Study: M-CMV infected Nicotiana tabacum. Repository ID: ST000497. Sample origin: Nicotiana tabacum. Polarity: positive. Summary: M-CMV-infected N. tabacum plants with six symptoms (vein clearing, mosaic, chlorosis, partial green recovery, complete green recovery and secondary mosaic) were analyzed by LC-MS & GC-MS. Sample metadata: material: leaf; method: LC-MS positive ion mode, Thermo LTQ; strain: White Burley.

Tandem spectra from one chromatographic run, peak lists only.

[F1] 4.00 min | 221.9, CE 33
s >40%: m/z 203.2 204.1
m 10-40%: m/z 175.2 189.0 205.0 165.0 190.0 178.2 163.1 194.2 193.2 179.1 176.3 206.1
w <10%: m/z 137.0 162.1 90.8 202.2 161.0 121.1 195.1 208.1 191.2 149.1 136.0 122.8 157.0 207.2 185.0 133.2 174.0 177.1 147.8 147.0 153.3 134.2

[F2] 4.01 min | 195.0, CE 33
s >40%: m/z 163.0

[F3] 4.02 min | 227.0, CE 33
s >40%: m/z 195.0 209.1
w <10%: m/z 180.2

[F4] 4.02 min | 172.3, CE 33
s >40%: m/z 154.0
m 10-40%: m/z 155.0
w <10%: m/z 109.1 137.0

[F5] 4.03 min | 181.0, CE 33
s >40%: m/z 133.9 132.9
m 10-40%: m/z 163.0 135.0
w <10%: m/z 161.9 132.0 160.8 149.0

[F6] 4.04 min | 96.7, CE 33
s >40%: m/z 96.8
w <10%: m/z 69.0

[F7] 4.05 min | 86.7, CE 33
s >40%: m/z 86.9
w <10%: m/z 69.0

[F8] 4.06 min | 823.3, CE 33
s >40%: m/z 538.3 805.4 659.4 791.5
m 10-40%: m/z 700.3 773.3 643.3 660.4 627.4 506.6 790.9 668.3 628.4 611.3
w <10%: m/z 661.5 804.7 789.5 699.7 506.0 629.3 373.3 803.4

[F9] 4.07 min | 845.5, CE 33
s >40%: m/z 813.4
m 10-40%: m/z 814.5 722.4 690.5
w <10%: m/z 691.5 723.4 650.3 827.6

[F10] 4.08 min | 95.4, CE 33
s >40%: m/z 93.9

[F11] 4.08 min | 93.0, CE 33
s >40%: m/z 92.9
w <10%: m/z 60.8

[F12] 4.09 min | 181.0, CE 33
s >40%: m/z 163.1
m 10-40%: m/z 134.1 133.1
w <10%: m/z 135.0 125.0

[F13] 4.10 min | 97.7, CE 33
s >40%: m/z 97.9
w <10%: m/z 69.0 54.9

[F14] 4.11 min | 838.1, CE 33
s >40%: m/z 714.5 651.6 805.5 819.7 804.6
m 10-40%: m/z 676.5 653.7 652.7 818.7 806.9 822.1 514.5 749.7 820.8 700.8 643.4 794.4 793.6 777.0
w <10%: m/z 675.5 751.7 659.2 760.5 715.5 791.4 657.5 713.8 674.5 552.4 802.4 682.6 812.0 633.2 784.4 769.1 809.7

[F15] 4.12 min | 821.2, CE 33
s >40%: m/z 659.3 627.4
m 10-40%: m/z 803.6 641.5
w <10%: m/z 789.2 303.3 583.6 285.2

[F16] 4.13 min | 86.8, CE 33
s >40%: m/z 86.9
w <10%: m/z 69.0

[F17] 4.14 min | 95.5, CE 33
s >40%: m/z 95.8
w <10%: m/z 67.0

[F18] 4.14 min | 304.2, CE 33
s >40%: m/z 286.8
m 10-40%: m/z 199.1
w <10%: m/z 285.3

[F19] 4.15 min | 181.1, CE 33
s >40%: m/z 134.0 163.1 133.0
m 10-40%: m/z 135.1
w <10%: m/z 162.1 148.9 132.1 164.2 161.1

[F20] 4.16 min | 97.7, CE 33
s >40%: m/z 97.8
w <10%: m/z 55.0 94.9 70.0 79.0

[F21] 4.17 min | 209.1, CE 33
s >40%: m/z 191.0
m 10-40%: m/z 108.9 135.0 153.1
w <10%: m/z 173.2 123.0 152.5

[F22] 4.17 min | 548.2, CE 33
s >40%: m/z 531.3
m 10-40%: m/z 385.1 530.3
w <10%: m/z 386.3

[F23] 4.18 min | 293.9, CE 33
s >40%: m/z 277.0

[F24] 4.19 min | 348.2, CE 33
s >40%: m/z 331.0
m 10-40%: m/z 313.0
w <10%: m/z 209.2 227.1

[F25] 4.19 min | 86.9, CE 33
s >40%: m/z 86.9
w <10%: m/z 68.9

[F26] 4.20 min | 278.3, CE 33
s >40%: m/z 233.1
m 10-40%: m/z 234.1 117.0 104.9 90.9 155.1 191.1
w <10%: m/z 84.0 205.2

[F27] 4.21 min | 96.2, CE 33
s >40%: m/z 94.9 95.9

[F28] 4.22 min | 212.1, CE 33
s >40%: m/z 195.1

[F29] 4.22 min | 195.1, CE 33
s >40%: m/z 133.9
m 10-40%: m/z 135.0
w <10%: m/z 132.9

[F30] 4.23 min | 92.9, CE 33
s >40%: m/z 92.9
w <10%: m/z 61.0 81.0

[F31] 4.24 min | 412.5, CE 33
s >40%: m/z 242.1
m 10-40%: m/z 243.2

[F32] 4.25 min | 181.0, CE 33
s >40%: m/z 134.0 133.0
m 10-40%: m/z 163.0 135.1
w <10%: m/z 162.0 131.9 149.0 160.9

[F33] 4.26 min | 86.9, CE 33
s >40%: m/z 86.9
w <10%: m/z 68.9

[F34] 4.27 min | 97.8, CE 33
s >40%: m/z 97.9
w <10%: m/z 54.9 69.0 80.0

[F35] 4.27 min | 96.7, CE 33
s >40%: m/z 96.8
w <10%: m/z 68.9

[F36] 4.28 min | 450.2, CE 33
s >40%: m/z 433.4

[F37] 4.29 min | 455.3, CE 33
s >40%: m/z 327.2
m 10-40%: m/z 411.3 311.3 367.2
w <10%: m/z 309.3 437.5 328.3 436.7 385.2 438.5 386.3 239.2 207.2 423.2 418.0 257.3 324.1 412.3 295.4

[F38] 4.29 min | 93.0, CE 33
s >40%: m/z 92.9
w <10%: m/z 60.9 64.0

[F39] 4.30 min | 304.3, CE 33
s >40%: m/z 286.8
m 10-40%: m/z 199.1
w <10%: m/z 285.3

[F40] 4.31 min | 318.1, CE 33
s >40%: m/z 283.1 265.1 185.0 247.3
w <10%: m/z 167.0 264.5 300.3 229.3 299.1 225.1
